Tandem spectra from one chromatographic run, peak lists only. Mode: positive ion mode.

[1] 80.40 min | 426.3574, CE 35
  367.2456 (719)
  311.1326 (251)
  297.2326 (456)
  283.1777 (320)
  269.2100 (255)
  265.2858 (999)
  255.1116 (309)
  247.3102 (871)
  241.0957 (342)
  195.1670 (244)

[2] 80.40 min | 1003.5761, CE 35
  855.7773 (809)
  691.4570 (519)
  560.5535 (282)
  504.5109 (286)
  503.1708 (999)
  502.2087 (928)
  361.3914 (413)
  267.0561 (107)

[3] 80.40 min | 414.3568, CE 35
  355.3694 (999)
  253.0092 (122)
  224.9815 (88)

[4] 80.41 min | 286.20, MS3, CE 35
  201.0725 (999)
  172.8779 (44)

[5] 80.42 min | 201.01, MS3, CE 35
  173.0323 (619)
  171.0149 (999)
  158.9083 (112)
  143.0491 (620)
  114.9276 (152)

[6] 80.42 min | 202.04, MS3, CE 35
  174.0028 (990)
  173.0532 (188)
  172.0524 (999)
  171.1006 (341)
  160.0448 (60)
  143.9893 (613)
  142.9282 (105)
  115.9644 (107)
  115.0277 (82)

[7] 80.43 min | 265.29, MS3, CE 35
  247.2675 (999)
  205.3997 (142)
  193.1973 (89)
  150.8839 (97)
  134.8239 (95)
  109.1151 (97)
  95.0084 (149)
  82.7849 (46)

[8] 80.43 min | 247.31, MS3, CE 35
  191.1673 (999)
  177.5194 (131)
  149.1727 (720)
  107.0113 (131)
  81.0311 (282)

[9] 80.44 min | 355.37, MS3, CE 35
  271.3061 (234)
  252.8978 (843)
  252.2146 (135)
  251.4717 (38)
  225.0068 (999)
  171.2962 (64)
  168.8181 (33)
  154.7156 (103)
  140.7998 (88)
  112.9547 (40)

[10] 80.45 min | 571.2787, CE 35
  553.3708 (59)
  502.5490 (31)
  286.2542 (999)
  201.1334 (95)

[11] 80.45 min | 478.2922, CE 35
  460.2321 (999)
  417.2767 (43)
  337.2889 (595)
  263.2641 (45)

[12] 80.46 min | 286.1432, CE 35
  202.0354 (355)
  201.0217 (999)

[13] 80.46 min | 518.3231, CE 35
  500.3935 (999)
  184.0617 (133)

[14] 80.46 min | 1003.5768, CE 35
  987.6194 (672)
  861.5500 (999)
  627.2896 (906)
  596.0963 (244)
  524.8651 (456)
  504.3904 (913)
  503.1781 (699)
  465.9152 (443)
  330.3915 (223)
  289.0526 (418)

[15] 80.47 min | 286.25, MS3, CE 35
  201.0694 (999)
  172.9465 (56)
  108.0253 (91)

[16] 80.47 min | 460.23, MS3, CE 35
  442.3438 (159)
  417.2607 (603)
  321.1736 (82)
  306.5022 (300)
  305.4805 (113)
  289.3317 (150)
  263.2572 (999)
  245.2292 (284)
  163.2324 (65)
  154.9578 (207)

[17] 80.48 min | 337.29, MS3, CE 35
  319.2713 (999)
  263.2333 (353)
  245.0373 (556)
  189.0352 (649)
  163.1053 (367)
  161.2159 (727)
  147.0349 (325)
  133.0092 (363)
  120.9632 (310)
  106.9463 (385)

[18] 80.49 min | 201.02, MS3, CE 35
  173.0516 (619)
  171.0191 (999)
  158.9727 (172)
  143.0294 (537)
  114.9211 (135)

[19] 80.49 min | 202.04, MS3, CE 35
  174.0844 (556)
  172.9422 (42)
  171.9593 (999)
  170.9457 (126)
  160.0217 (150)
  158.9277 (95)
  144.0201 (583)
  143.0773 (189)
  115.9083 (158)
  114.8356 (33)

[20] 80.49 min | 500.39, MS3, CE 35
  441.3687 (999)
  305.4135 (49)
  161.0085 (49)

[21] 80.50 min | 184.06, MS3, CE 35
  153.6292 (60)
  124.9079 (454)
  103.7856 (50)
  85.9269 (999)
  59.9458 (36)

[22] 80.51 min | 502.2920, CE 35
  484.1954 (999)
  441.2386 (92)
  361.3370 (468)
  287.3332 (56)
  269.3038 (41)

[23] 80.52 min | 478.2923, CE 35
  460.2309 (999)
  417.1699 (38)
  337.3499 (431)
  263.1763 (33)

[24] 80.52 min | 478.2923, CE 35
  461.2785 (999)
  460.3686 (697)
  451.4525 (41)
  338.3294 (552)
  337.3109 (392)

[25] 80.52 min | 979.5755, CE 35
  961.5790 (92)
  952.0204 (51)
  934.9883 (83)
  899.5031 (45)
  800.0425 (112)
  502.2010 (999)
  484.2396 (184)
  478.2305 (742)
  460.2709 (146)
  361.0504 (82)

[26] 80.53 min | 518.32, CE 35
  500.4500 (999)
  184.0094 (113)

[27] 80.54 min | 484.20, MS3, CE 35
  467.4726 (39)
  441.3079 (999)
  361.2892 (57)
  359.2599 (41)
  332.3772 (37)
  330.4619 (201)
  287.2894 (633)
  269.2107 (321)
  245.3612 (35)
  203.2764 (50)

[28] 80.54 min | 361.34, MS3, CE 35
  287.3913 (376)
  269.2457 (999)
  241.3037 (196)
  215.1224 (168)
  203.2034 (342)
  199.1711 (170)
  171.0785 (277)
  133.1565 (186)
  131.0534 (215)
  128.9604 (248)

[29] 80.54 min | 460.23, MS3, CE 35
  442.3191 (177)
  417.1345 (558)
  380.4576 (39)
  306.2821 (302)
  289.3862 (45)
  263.1913 (999)
  245.2424 (414)
  207.1739 (33)
  176.9942 (51)
  154.9683 (75)

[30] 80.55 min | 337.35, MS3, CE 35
  319.2809 (999)
  263.2101 (998)
  189.1196 (619)
  175.1703 (887)
  161.0353 (456)
  149.1382 (623)
  147.0474 (599)
  121.2462 (443)
  118.9554 (525)
  109.0928 (403)

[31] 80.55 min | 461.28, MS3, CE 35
  443.4597 (156)
  418.1925 (604)
  417.1480 (317)
  388.2900 (156)
  307.3177 (371)
  306.2234 (162)
  264.2878 (999)
  263.1868 (171)
  246.4020 (287)
  245.2618 (161)

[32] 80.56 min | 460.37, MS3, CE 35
  446.4878 (189)
  443.3105 (121)
  442.5198 (122)
  417.1701 (999)
  388.3171 (474)
  376.7239 (169)
  289.2867 (136)
  271.4932 (120)
  263.1644 (752)
  245.3468 (148)

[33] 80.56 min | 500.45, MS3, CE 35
  441.3378 (999)
  305.3693 (35)

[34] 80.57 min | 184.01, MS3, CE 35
  125.0936 (815)
  59.9748 (999)

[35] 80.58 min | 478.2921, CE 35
  460.1997 (999)
  417.2169 (34)
  337.3123 (478)

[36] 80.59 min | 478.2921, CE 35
  461.2531 (999)
  460.2527 (932)
  417.2905 (44)
  338.2909 (460)
  337.2976 (529)

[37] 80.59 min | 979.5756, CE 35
  936.3414 (39)
  874.5020 (32)
  856.9780 (41)
  609.9119 (58)
  502.2902 (999)
  484.3204 (71)
  478.4247 (429)
  460.1905 (76)
  361.4171 (93)
  337.3654 (35)

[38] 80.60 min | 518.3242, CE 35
  500.4562 (999)
  184.0287 (157)

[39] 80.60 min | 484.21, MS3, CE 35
  441.3745 (999)
  361.2926 (35)
  330.4011 (154)
  302.9186 (39)
  287.2878 (469)
  269.2726 (269)
  259.2994 (76)
  203.1729 (51)
  191.0998 (41)
  155.0327 (33)

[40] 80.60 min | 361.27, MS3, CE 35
  287.5682 (177)
  269.2979 (999)
  213.1905 (100)
  203.1163 (481)
  197.3011 (98)
  185.1821 (271)
  173.0072 (134)
  171.0497 (119)
  147.0478 (115)
  119.0558 (126)

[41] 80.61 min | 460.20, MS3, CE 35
  443.4320 (106)
  442.1560 (212)
  417.0981 (999)
  337.4976 (95)
  306.4526 (399)
  277.3618 (158)
  263.2468 (954)
  245.2232 (392)
  179.5815 (90)
  155.0719 (165)

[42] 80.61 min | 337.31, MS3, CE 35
  283.4261 (558)
  263.2267 (999)
  245.2039 (523)
  213.2433 (856)
  203.2354 (456)
  189.2754 (943)
  177.0952 (491)
  175.2791 (616)
  171.0215 (582)
  149.1844 (622)

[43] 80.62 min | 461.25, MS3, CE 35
  443.3374 (159)
  418.0452 (737)
  416.9101 (414)
  307.3264 (247)
  306.3875 (445)
  264.2236 (999)
  263.2130 (962)
  246.2175 (421)
  245.3671 (233)
  194.1742 (242)

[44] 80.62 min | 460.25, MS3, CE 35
  307.3955 (728)
  306.3367 (999)

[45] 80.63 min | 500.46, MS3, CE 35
  441.4389 (999)
  440.8157 (155)
  261.2795 (32)
  173.0815 (41)

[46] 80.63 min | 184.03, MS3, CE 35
  124.9572 (999)
  114.7072 (685)
  85.9389 (540)

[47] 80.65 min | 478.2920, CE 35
  461.2384 (999)
  460.2400 (192)
  418.1128 (56)
  338.3958 (446)
  337.3954 (152)

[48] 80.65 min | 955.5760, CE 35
  686.6795 (126)
  619.5165 (35)
  559.3079 (85)
  478.2678 (999)
  460.3316 (478)
  383.0431 (85)
  337.0214 (256)
  331.6601 (248)
  285.7834 (63)

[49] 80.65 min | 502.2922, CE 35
  485.1404 (999)
  442.3196 (83)
  362.4291 (332)
  361.7761 (146)
  288.3036 (44)

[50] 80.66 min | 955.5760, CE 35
  924.1922 (43)
  919.1373 (49)
  895.0054 (153)
  883.5226 (74)
  863.4783 (86)
  479.2869 (626)
  478.2358 (999)
  460.3313 (162)
  338.2989 (47)
  337.4119 (56)

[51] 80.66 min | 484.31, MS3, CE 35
  441.3220 (999)
  330.2491 (193)
  287.2520 (321)
  269.2930 (225)
  259.1298 (41)
  245.1543 (42)
  203.2106 (47)
  155.0742 (32)

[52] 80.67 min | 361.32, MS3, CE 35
  287.2068 (465)
  271.0974 (111)
  269.2029 (999)
  213.3123 (343)
  203.1301 (301)
  197.3422 (117)
  185.1298 (229)
  171.0763 (264)
  145.1854 (268)
  131.0201 (331)

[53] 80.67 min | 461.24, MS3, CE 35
  443.5094 (157)
  418.1707 (586)
  417.1992 (231)
  338.4029 (113)
  307.2824 (424)
  306.4485 (172)
  264.2534 (999)
  263.3877 (379)
  246.2372 (338)
  245.3426 (168)

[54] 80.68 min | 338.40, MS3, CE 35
  320.2859 (999)
  262.1480 (654)
  187.2688 (940)
  176.2216 (810)
  164.1789 (421)
  160.0493 (645)
  150.2014 (407)
  149.1512 (826)
  136.2147 (668)
  120.9815 (403)

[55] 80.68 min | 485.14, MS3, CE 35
  467.3245 (175)
  442.3429 (999)
  441.2878 (502)
  331.2766 (144)
  288.3229 (382)
  286.9383 (269)
  270.3816 (454)
  269.7039 (400)
  203.1367 (117)
  175.2287 (122)

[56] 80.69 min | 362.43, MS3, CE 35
  288.3052 (216)
  270.2285 (999)
  269.2896 (365)
  266.2938 (282)
  242.2167 (337)
  200.5623 (189)
  171.9842 (352)
  171.0856 (194)
  162.1625 (208)
  148.0409 (224)

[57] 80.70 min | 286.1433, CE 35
  201.0143 (999)

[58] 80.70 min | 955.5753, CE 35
  893.6002 (31)
  823.8498 (50)
  478.2340 (999)
  460.2769 (158)
  337.2866 (80)

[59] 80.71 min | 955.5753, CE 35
  479.2458 (77)
  478.2426 (999)
  460.2291 (122)
  337.3577 (99)

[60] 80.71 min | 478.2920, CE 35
  462.2596 (999)
  461.3391 (206)
  460.2613 (66)
  419.1588 (42)
  339.4116 (257)
  337.3078 (98)
  299.2672 (97)

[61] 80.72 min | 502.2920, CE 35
  485.2251 (999)
  484.2782 (196)
  442.2074 (61)
  441.3443 (70)
  362.4069 (439)
  361.3705 (161)
  288.3105 (41)

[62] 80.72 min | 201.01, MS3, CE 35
  173.0095 (546)
  171.0739 (999)
  159.0462 (153)
  143.0347 (598)
  115.0053 (89)

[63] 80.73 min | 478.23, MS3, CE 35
  460.3050 (999)
  337.3258 (323)

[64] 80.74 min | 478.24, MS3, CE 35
  460.2067 (999)
  337.3914 (328)
  250.7843 (143)

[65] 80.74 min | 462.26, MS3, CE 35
  444.5431 (279)
  419.2464 (530)
  418.6029 (417)
  308.4711 (357)
  306.7396 (168)
  265.0615 (999)
  264.1663 (292)
  246.9911 (195)
  245.2924 (215)
  154.8909 (310)

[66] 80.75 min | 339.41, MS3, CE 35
  321.3901 (999)
  247.6204 (224)
  246.0929 (301)
  227.0914 (236)
  174.0637 (270)
  163.1151 (575)
  147.5437 (345)
  137.0816 (268)
  135.0185 (472)
  125.1024 (340)

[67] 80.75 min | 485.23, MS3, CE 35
  467.3904 (145)
  442.2833 (999)
  435.6162 (242)
  359.0895 (111)
  288.0380 (332)
  270.2877 (99)
  269.3238 (362)
  259.3318 (161)
  185.2733 (141)
  155.0156 (108)

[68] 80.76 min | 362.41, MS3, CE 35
  335.3199 (240)
  270.0532 (999)
  244.1164 (209)
  204.3553 (192)
  201.0639 (587)
  200.1663 (255)
  161.2849 (194)
  158.8569 (400)
  158.0626 (259)
  135.9045 (354)

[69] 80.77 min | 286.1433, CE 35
  201.0127 (999)

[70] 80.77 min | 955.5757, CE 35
  478.3178 (999)
  460.3218 (181)
  337.3784 (168)

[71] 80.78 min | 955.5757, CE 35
  479.2885 (153)
  478.2267 (999)
  460.2888 (154)
  337.3643 (103)

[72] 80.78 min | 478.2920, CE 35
  462.2598 (739)
  461.2345 (999)
  418.1850 (50)
  339.4155 (255)
  338.3427 (476)
  337.4184 (151)
  299.2416 (34)

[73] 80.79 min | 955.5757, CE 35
  924.1441 (138)
  921.5850 (93)
  899.3682 (238)
  892.1316 (141)
  757.4707 (83)
  480.3904 (582)
  479.4150 (810)
  478.3329 (999)
  462.3749 (72)
  460.3816 (174)

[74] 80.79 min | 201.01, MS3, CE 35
  172.9559 (625)
  171.0240 (999)
  159.1203 (189)
  143.0180 (627)
  115.0121 (161)

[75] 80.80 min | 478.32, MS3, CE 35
  460.2160 (999)
  337.3305 (443)

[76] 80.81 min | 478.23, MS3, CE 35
  460.2580 (999)
  417.1033 (57)
  337.3216 (491)
  263.1876 (31)
  220.6539 (61)

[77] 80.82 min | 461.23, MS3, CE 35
  418.3517 (707)
  349.4459 (120)
  348.3090 (398)
  306.4007 (256)
  264.0370 (999)
  260.3864 (107)
  246.3919 (169)
  223.3202 (585)
  154.9179 (281)

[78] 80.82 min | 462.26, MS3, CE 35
  419.4369 (570)
  418.7654 (466)
  417.3899 (228)
  389.2378 (325)
  362.5644 (398)
  308.4985 (653)
  266.7856 (198)
  265.2862 (596)
  264.2986 (999)
  263.3605 (399)

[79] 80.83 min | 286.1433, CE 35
  201.0083 (999)

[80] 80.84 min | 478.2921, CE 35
  462.2510 (999)
  461.3532 (213)
  460.3646 (38)
  419.3443 (71)
  339.3804 (372)
  338.3512 (168)
  337.3589 (93)

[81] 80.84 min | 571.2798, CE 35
  561.1640 (32)
  552.1971 (46)
  532.9874 (39)
  286.2389 (999)
  273.0814 (38)
  201.0870 (92)

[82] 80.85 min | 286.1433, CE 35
  201.9843 (844)
  201.0269 (999)
  135.0123 (37)

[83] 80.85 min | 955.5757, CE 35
  911.1607 (280)
  899.5831 (142)
  871.5137 (200)
  480.2184 (839)
  479.1543 (999)
  478.2621 (791)
  461.2914 (162)
  339.2491 (246)
  338.3378 (130)
  336.9793 (149)

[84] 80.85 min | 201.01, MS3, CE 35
  173.0121 (771)
  171.0139 (999)
  159.0402 (212)
  143.0009 (759)
  126.9562 (64)
  115.0035 (158)

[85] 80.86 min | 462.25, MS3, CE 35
  445.2892 (339)
  444.2475 (698)
  419.6257 (253)
  418.9567 (999)
  364.5263 (391)
  308.4754 (676)
  263.9404 (280)
  263.1653 (559)
  245.1851 (537)
  181.1045 (321)

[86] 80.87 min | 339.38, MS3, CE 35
  321.2006 (999)
  265.2829 (379)
  264.5884 (185)
  263.2325 (235)
  225.2599 (242)
  184.8627 (475)
  179.2986 (297)
  161.9578 (190)
  155.1837 (191)
  109.1011 (343)

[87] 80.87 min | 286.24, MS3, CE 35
  200.9591 (999)
  135.1072 (31)

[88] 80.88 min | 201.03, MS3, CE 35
  173.1186 (347)
  171.0036 (999)
  158.9002 (95)
  145.0498 (40)
  143.0254 (438)
  116.9624 (32)
  114.9095 (205)

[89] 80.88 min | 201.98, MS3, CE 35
  174.0001 (480)
  173.0329 (129)
  172.0345 (999)
  171.1654 (108)
  159.9478 (261)
  143.9882 (569)
  142.9854 (111)
  117.0498 (41)
  116.0398 (157)
  114.8462 (77)

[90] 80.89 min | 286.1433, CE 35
  202.0334 (666)
  201.0164 (999)
  135.0735 (32)

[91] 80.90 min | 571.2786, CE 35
  553.2586 (33)
  552.4122 (32)
  525.4509 (36)
  486.1497 (43)
  286.1407 (999)
  201.0627 (73)

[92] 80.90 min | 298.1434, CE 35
  279.2431 (35)
  227.0471 (999)
  150.0750 (34)
  97.9811 (44)

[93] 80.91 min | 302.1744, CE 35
  284.2595 (69)
  231.0682 (182)
  229.0647 (152)
  213.1951 (76)
  203.0606 (999)
  201.0043 (526)
  180.1696 (260)
  172.9298 (115)
  161.0570 (39)
  135.0378 (238)

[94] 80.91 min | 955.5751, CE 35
  939.7968 (182)
  924.0832 (367)
  824.9750 (263)
  591.2153 (68)
  480.4022 (236)
  479.2358 (346)
  478.3514 (999)
  462.3964 (80)
  337.3016 (101)
  293.7841 (139)

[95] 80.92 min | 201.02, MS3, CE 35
  173.0482 (551)
  171.0638 (999)
  159.0178 (145)
  142.9953 (459)
  114.9832 (170)

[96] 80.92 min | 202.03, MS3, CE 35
  174.0142 (457)
  173.0099 (80)
  171.9920 (999)
  170.9663 (181)
  160.0019 (166)
  143.9698 (507)
  142.9357 (109)
  115.8435 (100)
  114.9466 (31)

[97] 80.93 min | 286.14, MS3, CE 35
  201.0108 (999)

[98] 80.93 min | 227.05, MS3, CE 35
  209.0646 (36)
  199.1046 (999)
  197.0896 (631)
  168.9831 (233)

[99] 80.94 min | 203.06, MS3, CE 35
  173.0196 (515)
  144.8846 (83)
  134.9744 (999)
  81.0476 (68)

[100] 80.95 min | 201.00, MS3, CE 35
  173.0829 (840)
  172.4380 (77)
  171.0867 (999)
  159.9382 (32)
  142.9306 (131)
  134.9217 (110)
  79.0330 (76)

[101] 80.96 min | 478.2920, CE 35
  460.2294 (999)
  417.0956 (38)
  337.3385 (489)

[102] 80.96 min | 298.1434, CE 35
  227.0162 (999)
  97.9424 (41)

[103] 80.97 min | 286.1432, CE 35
  202.0002 (752)
  201.0142 (999)
  135.0556 (33)

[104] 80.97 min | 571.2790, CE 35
  553.3961 (100)
  552.4528 (88)
  539.1958 (33)
  533.0642 (47)
  510.4742 (46)
  485.8837 (51)
  296.2313 (38)
  286.2453 (999)
  201.0735 (172)

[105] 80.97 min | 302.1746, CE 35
  284.1548 (61)
  272.1788 (58)
  231.0392 (999)
  228.8413 (211)
  213.0309 (421)
  203.1008 (913)
  201.1217 (510)
  189.0265 (41)
  180.1180 (269)
  135.0385 (347)

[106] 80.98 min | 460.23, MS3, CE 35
  442.3249 (94)
  417.0031 (996)
  361.5562 (44)
  348.2921 (83)
  306.3187 (271)
  289.4880 (64)
  263.2552 (999)
  245.1794 (519)
  154.7656 (186)
  151.0672 (99)

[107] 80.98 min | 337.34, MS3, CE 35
  319.1937 (999)
  263.2515 (602)
  245.0683 (574)
  189.2471 (284)
  175.0517 (255)
  163.1259 (259)
  149.0759 (323)
  147.0009 (364)
  137.0562 (272)
  135.1527 (416)

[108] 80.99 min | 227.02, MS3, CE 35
  209.1454 (61)
  199.0877 (999)
  197.0227 (589)
  169.0782 (248)

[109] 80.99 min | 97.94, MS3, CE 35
  69.9562 (999)
  55.5468 (856)

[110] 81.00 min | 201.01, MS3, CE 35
  173.0323 (481)
  170.9737 (999)
  159.0546 (75)
  143.0145 (473)
  127.0097 (35)
  114.8603 (148)

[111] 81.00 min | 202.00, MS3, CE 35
  174.0313 (606)
  173.2127 (153)
  172.0880 (999)
  171.0698 (108)
  160.0577 (137)
  159.0027 (86)
  143.9473 (539)
  142.9884 (144)
  116.0102 (214)

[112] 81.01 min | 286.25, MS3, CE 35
  201.0950 (999)

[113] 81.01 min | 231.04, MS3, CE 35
  213.1438 (999)
  202.9644 (35)
  201.0869 (42)
  187.1649 (60)

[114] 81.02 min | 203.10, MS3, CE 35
  173.0728 (378)
  134.9329 (999)
  81.8827 (64)

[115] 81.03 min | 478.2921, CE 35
  460.2158 (999)
  417.3207 (40)
  337.3216 (520)

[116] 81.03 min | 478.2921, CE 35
  461.3125 (999)
  460.3991 (217)
  418.1697 (35)
  338.3165 (439)
  337.2718 (164)

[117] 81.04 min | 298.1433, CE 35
  227.0296 (999)
  150.0184 (40)
  97.9330 (41)

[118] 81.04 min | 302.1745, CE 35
  272.3070 (92)
  231.0524 (999)
  229.1085 (102)
  213.1385 (359)
  203.1563 (297)
  201.0493 (178)
  186.9965 (66)
  180.0561 (201)
  135.0343 (325)
  110.0941 (57)

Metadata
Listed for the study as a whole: food metagenome, blank sample
MS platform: LTQ-FT (Thermo Fisher Scientific)
Sample: food: Pork sausage Vienna; organism: food metagenome
Dataset: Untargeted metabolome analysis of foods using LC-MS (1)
